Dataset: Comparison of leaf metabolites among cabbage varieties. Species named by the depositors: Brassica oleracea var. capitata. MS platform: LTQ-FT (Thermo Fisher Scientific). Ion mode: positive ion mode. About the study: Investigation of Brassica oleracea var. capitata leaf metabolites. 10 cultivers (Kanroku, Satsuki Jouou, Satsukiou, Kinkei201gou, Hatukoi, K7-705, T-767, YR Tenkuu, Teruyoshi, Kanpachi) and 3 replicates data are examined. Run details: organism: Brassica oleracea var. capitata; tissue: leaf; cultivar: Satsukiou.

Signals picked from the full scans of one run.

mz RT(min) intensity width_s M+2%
382.029 24.52 2.5e4 31 -
308.000 24.52 1.7e4 13 -
811.901 24.52 1.1e4 27 -
249.206 24.56 2.0e4 8 -
551.853 24.56 1.7e4 33 -
812.419 24.56 1.3e4 43 -
188.016 24.59 1.8e4 20 -
380.037 24.59 1.5e4 66 -
142.097 24.59 9.7e3 16 -
810.453 24.59 9.4e3 33 -
459.222 24.62 5.5e4 6 -
1101.764 24.62 8.5e3 19 -
308.000 24.70 1.4e4 14 -
188.021 24.70 1.1e4 35 -
818.898 24.70 9.5e3 18 -
304.646 24.73 1.1e4 24 -
1119.655 24.73 9.1e3 11 -
378.039 24.77 4.4e4 64 -
188.016 24.77 2.0e4 57 -
610.305 24.77 8.6e3 72 -
117.589 24.77 8.5e3 43 -
818.914 24.80 2.4e4 29 -
819.414 24.83 1.1e4 41 -
189.018 24.86 1.0e4 79 -
608.136 24.89 3.9e4 9 -
382.029 24.89 2.0e4 9 -
224.185 24.98 2.2e4 40 -
610.295 24.98 1.5e4 26 -
1104.705 24.98 1.1e4 25 -
1118.764 24.98 9.7e3 26 -
117.589 25.01 1.1e4 28 -
142.097 25.04 1.4e4 22 -
235.185 25.04 9.9e3 18 -
198.185 25.07 1.5e4 51 -
117.590 25.07 1.4e4 56 -
469.339 25.07 8.7e3 58 -
309.997 25.10 1.7e4 48 -
382.029 25.10 1.6e4 14 -
1121.732 25.10 1.6e4 21 -
610.273 25.13 2.0e4 54 -
249.207 25.13 1.6e4 14 -
551.852 25.13 1.4e4 18 -
1123.601 25.13 1.1e4 145 -
978.354 25.18 1.3e4 14 -
810.955 25.18 1.1e4 17 -
381.035 25.21 2.8e4 12 -
978.262 25.21 2.8e4 10 -
368.605 25.21 2.7e4 10 -
368.609 25.21 2.5e4 8 -
368.615 25.21 2.1e4 10 -
188.019 25.21 1.9e4 57 -
189.018 25.21 1.4e4 28 -
294.264 25.21 9.7e3 11 -
382.029 25.24 2.2e4 9 -
324.206 25.24 1.2e4 41 -
249.206 25.27 1.6e4 24 -
610.305 25.27 9.2e3 53 -
224.185 25.30 1.5e4 12 -
540.928 25.30 8.8e3 18 -
117.590 25.33 9.5e3 38 -
541.281 25.37 2.7e4 78 -
308.000 25.41 1.6e4 53 -
382.029 25.44 2.2e4 23 -
812.418 25.44 1.4e4 25 -
188.021 25.44 1.3e4 16 -
199.029 25.44 1.1e4 23 -
381.035 25.48 2.9e4 26 -
391.284 25.48 9.1e3 21 -
707.204 25.51 2.7e4 10 -
948.257 25.54 2.6e4 10 -
353.610 25.54 1.9e4 7 -
224.185 25.57 1.5e4 10 -
459.306 25.60 4.9e4 8 -
266.232 25.60 4.6e4 12 -
188.017 25.60 1.8e4 30 -
380.038 25.60 1.5e4 12 -
1495.763 25.60 1.4e4 49 -
737.193 25.60 9.9e3 12 -
405.208 25.60 8.8e3 30 -
1123.602 25.65 9.1e3 21 -
304.646 25.65 8.7e3 37 -
249.206 25.68 1.8e4 16 -
224.185 25.68 1.5e4 14 -
978.322 25.71 2.9e4 12 -
1118.646 25.71 1.8e4 199 -
811.901 25.74 1.2e4 111 -
833.517 25.78 1.2e4 59 -
189.018 25.78 9.9e3 37 -
308.000 25.81 1.4e4 14 -
266.232 25.84 4.8e4 79 -
405.201 25.84 9.8e3 52 -
381.035 25.92 2.9e4 12 -
224.185 25.92 1.8e4 17 -
1104.706 25.92 1.0e4 47 -
811.919 25.95 3.9e4 314 -
380.038 25.95 1.5e4 6 -
199.029 25.95 1.1e4 27 -
117.590 25.95 8.7e3 22 -
1146.752 26.02 2.5e4 33 -
382.029 26.02 2.3e4 27 -
294.263 26.02 9.4e3 29 -
188.019 26.05 2.0e4 33 -
249.206 26.05 1.9e4 19 -
818.396 26.05 1.1e4 33 -
324.207 26.08 1.2e4 23 -
117.590 26.08 9.8e3 20 -
540.604 26.08 9.6e3 26 -
189.017 26.13 1.3e4 22 -
223.512 26.13 9.7e3 13 -
239.212 26.13 9.6e3 15 -
381.035 26.16 2.8e4 17 -
819.414 26.16 1.0e4 48 -
610.274 26.20 2.1e4 54 -
306.097 26.20 1.1e4 11 -
612.208 26.23 2.4e4 108 -
309.997 26.23 1.2e4 13 -
1123.602 26.23 9.8e3 30 -
379.044 26.23 9.6e3 24 -
430.170 26.26 4.3e4 8 -
249.206 26.29 1.8e4 15 -
142.097 26.32 1.5e4 11 -
117.590 26.32 9.1e3 13 -
382.029 26.37 2.3e4 51 -
381.035 26.41 3.0e4 21 -
188.016 26.41 2.1e4 72 -
1118.764 26.41 1.1e4 25 -
224.185 26.44 3.5e4 13 -
249.206 26.47 2.0e4 10 -
223.507 26.47 9.3e3 27 -
224.185 26.50 4.4e4 9 -
541.281 26.50 2.2e4 15 -
304.646 26.54 8.7e3 41 -
249.206 26.59 1.7e4 11 -
189.015 26.59 1.5e4 40 -
199.029 26.59 1.4e4 58 -
142.097 26.62 1.1e4 33 -
610.305 26.62 8.8e3 46 -
188.021 26.65 9.9e3 27 -
540.604 26.65 8.6e3 35 -
843.454 26.65 8.5e3 56 -
381.035 26.68 3.3e4 10 -
978.322 26.68 2.0e4 8 -
189.018 26.68 1.3e4 38 -
470.356 26.78 3.1e4 310 -
224.185 26.78 2.1e4 47 -
324.207 26.78 1.0e4 32 -
267.236 26.86 1.0e4 21 -
810.372 26.89 5.0e4 1428 -
707.217 26.93 4.2e4 11 -
812.417 26.93 1.1e4 40 -
391.284 26.96 8.7e3 23 -
381.035 26.99 3.0e4 19 -
198.185 26.99 1.2e4 42 -
834.408 26.99 1.0e4 16 -
249.206 27.04 1.6e4 39 -
380.037 27.12 1.5e4 21 -
223.506 27.15 9.9e3 26 -
540.927 27.19 9.1e3 15 -
117.590 27.25 9.8e3 51 -
1495.768 27.28 1.5e4 72 -
610.211 27.33 1.7e4 52 -
495.114 27.33 1.5e4 83 -
198.185 27.33 1.2e4 13 -
812.419 27.33 1.0e4 25 -
811.439 27.33 1.0e4 15 -
405.209 27.33 9.8e3 134 -
382.029 27.36 2.0e4 15 -
811.903 27.36 1.2e4 17 -
381.035 27.40 2.8e4 29 -
249.206 27.40 1.8e4 15 -
640.286 27.40 8.7e3 19 -
737.228 27.43 3.0e4 8 -
308.000 27.43 1.9e4 29 -
188.016 27.43 1.8e4 19 -
189.018 27.43 1.3e4 56 -
224.185 27.46 1.7e4 11 -
382.029 27.53 2.4e4 21 -
610.295 27.53 1.6e4 18 -
1123.597 27.53 1.2e4 76 -
304.645 27.53 9.7e3 20 -
224.185 27.67 2.2e4 42 -
810.938 27.67 1.5e4 109 -
405.199 27.67 1.3e4 27 -
381.035 27.70 2.7e4 26 -
188.019 27.70 2.0e4 50 -
1119.765 27.70 1.0e4 42 -
1118.765 27.70 9.1e3 54 -
117.590 27.70 9.1e3 23 -
811.401 27.74 2.8e4 31 -
223.509 27.74 9.3e3 48 -
1495.768 27.77 1.3e4 11 -
541.281 27.82 2.4e4 49 -
249.206 27.82 2.0e4 11 -
199.029 27.82 1.3e4 49 -
1141.655 27.82 1.1e4 33 -
843.454 27.82 9.1e3 19 -
469.339 27.82 8.5e3 39 -
309.997 27.85 1.7e4 11 -
189.017 27.85 1.5e4 25 -
142.097 27.85 1.0e4 29 -
611.287 27.88 4.8e4 1556 -
188.016 27.92 2.0e4 54 -
382.029 27.95 2.1e4 12 -
1123.604 27.98 8.8e3 23 -
266.232 28.06 5.1e4 70 -
381.035 28.06 2.8e4 11 -
811.376 28.06 2.2e4 341 -
382.029 28.09 2.1e4 9 -
377.045 28.09 1.3e4 20 -
249.206 28.13 2.0e4 25 -
726.325 28.13 1.0e4 38 -
241.074 28.16 1.3e4 58 -
1104.701 28.16 9.2e3 42 -
640.286 28.19 9.2e3 20 -
811.903 28.22 1.5e4 17 -
1147.756 28.22 1.2e4 29 -
304.645 28.25 9.4e3 39 -
811.439 28.25 8.7e3 23 -
324.207 28.25 8.5e3 40 -
1495.780 28.30 1.4e4 19 -
608.267 28.30 9.5e3 26 -
378.039 28.34 5.4e4 136 -
610.273 28.34 2.3e4 69 -
833.517 28.34 1.3e4 51 -
188.017 28.37 1.9e4 29 -
380.039 28.37 1.2e4 33 -
143.118 28.37 1.0e4 33 -
469.347 28.37 8.5e3 23 -
142.097 28.40 1.4e4 25 -
811.877 28.40 1.0e4 20 -
249.206 28.43 1.5e4 16 -
308.000 28.47 1.7e4 16 -
189.015 28.50 1.4e4 33 -
382.029 28.55 2.5e4 66 -
224.185 28.58 1.9e4 20 -
834.406 28.58 1.3e4 36 -
540.604 28.58 9.7e3 38 -
1104.704 28.61 1.1e4 60 -
249.206 28.67 1.7e4 16 -
189.018 28.67 1.1e4 62 -
224.185 28.71 1.8e4 18 -
223.505 28.71 8.7e3 33 -
812.418 28.74 1.2e4 100 -
1147.755 28.74 1.1e4 36 -
1118.763 28.74 1.0e4 60 -
198.185 28.74 8.9e3 19 -
142.097 28.79 1.3e4 20 -
223.507 28.79 1.1e4 18 -
189.018 28.79 1.1e4 21 -
249.206 28.82 1.9e4 15 -
188.016 28.85 2.2e4 79 -
309.997 28.85 1.2e4 20 -
540.926 28.85 9.8e3 49 -
381.035 28.92 3.5e4 27 -
702.506 28.92 1.2e4 20 -
811.919 28.95 3.8e4 273 -
377.047 28.95 1.0e4 20 -
611.277 28.95 9.2e3 31 -
239.211 28.98 9.1e3 46 -
810.874 29.03 4.2e4 1428 -
818.412 29.06 3.1e4 35 -
610.295 29.06 1.4e4 14 -
199.029 29.06 1.2e4 40 -
189.018 29.06 1.1e4 22 -
1133.740 29.06 1.1e4 81 -
709.480 29.06 1.1e4 47 -
249.206 29.09 1.5e4 21 -
309.997 29.13 1.4e4 23 -
541.615 29.13 1.1e4 27 -
188.019 29.19 2.0e4 85 -
241.074 29.19 1.5e4 27 -
379.044 29.19 1.1e4 21 -
189.018 29.22 1.3e4 18 -
811.902 29.27 1.3e4 44 -
117.589 29.34 1.3e4 15 -
117.590 29.40 1.2e4 97 -
304.646 29.40 1.0e4 66 -
224.185 29.43 1.4e4 25 -
309.997 29.43 1.4e4 16 -
405.200 29.43 1.1e4 41 -
377.046 29.43 1.1e4 16 -
304.634 29.47 1.9e4 312 -
381.035 29.51 2.8e4 17 -
1102.620 29.51 9.6e3 114 -
469.353 29.58 5.9e4 45 -
1119.650 29.58 1.4e4 258 -
833.516 29.58 1.0e4 27 -
1124.599 29.58 9.0e3 131 -
610.273 29.61 2.1e4 46 -
142.097 29.61 1.6e4 31 -
249.206 29.61 1.5e4 25 -
391.284 29.61 1.0e4 38 -
308.000 29.64 1.7e4 29 -
1126.686 29.64 9.3e3 17 -
224.185 29.68 1.6e4 11 -
1493.709 29.68 1.1e4 17 -
608.267 29.68 1.1e4 20 -
189.015 29.71 1.4e4 90 -
189.018 29.71 1.4e4 46 -
657.265 29.71 1.1e4 20 -
541.280 29.76 2.4e4 21 -
309.997 29.76 1.5e4 32 -
249.206 29.82 1.6e4 20 -
1495.774 29.82 1.4e4 96 -
540.593 29.82 1.2e4 67 -
223.503 29.82 1.1e4 27 -
381.035 29.86 2.5e4 8 -
811.401 29.86 2.3e4 102 -
540.604 29.86 1.1e4 11 -
559.341 29.86 1.0e4 9 -
378.017 29.86 9.6e3 46 -
545.943 29.89 1.2e4 15 -
843.454 29.89 1.1e4 131 -
818.370 29.89 8.9e3 17 -
382.029 29.92 2.5e4 34 -
224.185 29.92 1.5e4 25 -
142.097 29.92 1.4e4 11 -
117.589 29.92 1.2e4 49 -
711.496 29.97 8.6e3 62 -
405.447 30.00 1.0e4 69 -
377.046 30.07 8.7e3 32 -
382.029 30.10 2.6e4 15 -
612.289 30.13 1.4e4 38 -
188.019 30.17 2.1e4 73 -
1121.730 30.17 2.0e4 57 -
308.000 30.17 1.5e4 15 -
117.590 30.17 1.0e4 15 -
304.645 30.21 9.4e3 47 -
188.021 30.21 9.4e3 31 -
309.997 30.28 1.3e4 19 -
810.954 30.28 1.0e4 144 -
381.035 30.31 3.6e4 27 -
551.852 30.31 1.7e4 17 -
380.037 30.31 1.6e4 22 -
188.020 30.31 1.6e4 33 -
189.018 30.34 1.3e4 34 -
1124.723 30.34 1.0e4 21 -
382.029 30.43 2.3e4 15 -
241.074 30.43 1.5e4 86 -
117.589 30.43 1.3e4 70 -
308.000 30.43 1.2e4 15 -
540.604 30.43 8.9e3 36 -
224.185 30.46 1.7e4 25 -
189.015 30.46 1.3e4 72 -
223.503 30.46 1.1e4 42 -
117.590 30.46 1.1e4 38 -
249.206 30.49 1.8e4 26 -
223.501 30.49 9.8e3 15 -
188.020 30.52 1.9e4 24 -
266.228 30.52 8.6e3 101 -
381.035 30.56 3.3e4 24 -
142.097 30.56 1.1e4 36 -
610.305 30.56 1.0e4 80 -
308.000 30.59 2.1e4 42 -
239.211 30.59 9.2e3 15 -
1124.602 30.64 8.6e3 40 -
382.029 30.70 3.0e4 15 -
224.185 30.70 1.6e4 13 -
188.021 30.70 1.1e4 57 -
378.039 30.77 5.1e4 42 -
834.909 30.77 1.0e4 42 -
382.029 30.80 2.3e4 27 -
626.278 30.80 9.4e3 50 -
249.206 30.85 1.8e4 13 -
223.505 30.85 9.5e3 19 -
266.232 30.89 4.6e4 169 -
405.196 30.92 1.5e4 99 -
189.018 30.92 1.4e4 33 -
608.267 30.92 1.1e4 20 -
379.034 30.95 1.6e4 64 -
198.185 30.95 1.0e4 40 -
1147.752 30.98 1.0e4 19 -
117.590 31.01 1.1e4 38 -
189.018 31.05 1.1e4 51 -
223.506 31.05 1.1e4 18 -
1104.704 31.05 1.1e4 17 -
249.206 31.23 1.6e4 18 -
1495.776 31.23 1.4e4 80 -
117.590 31.23 1.1e4 15 -
1141.656 31.23 1.0e4 167 -
142.097 31.26 1.0e4 22 -
405.208 31.26 8.4e3 21 -
811.876 31.37 8.9e3 15 -
224.185 31.40 1.6e4 30 -
378.039 31.44 5.1e4 72 -
308.000 31.44 2.0e4 15 -
241.074 31.44 1.5e4 43 -
381.035 31.47 3.5e4 74 -
382.029 31.47 2.4e4 22 -
657.265 31.47 9.5e3 12 -
376.042 31.50 4.8e4 475 -
541.273 31.50 9.7e3 10 -
541.281 31.53 2.7e4 18 -
142.097 31.60 1.0e4 25 -
469.348 31.60 9.9e3 23 -
239.212 31.60 9.4e3 33 -
811.441 31.60 8.8e3 47 -
224.185 31.63 2.1e4 16 -
188.016 31.66 2.2e4 178 -
380.037 31.66 1.8e4 25 -
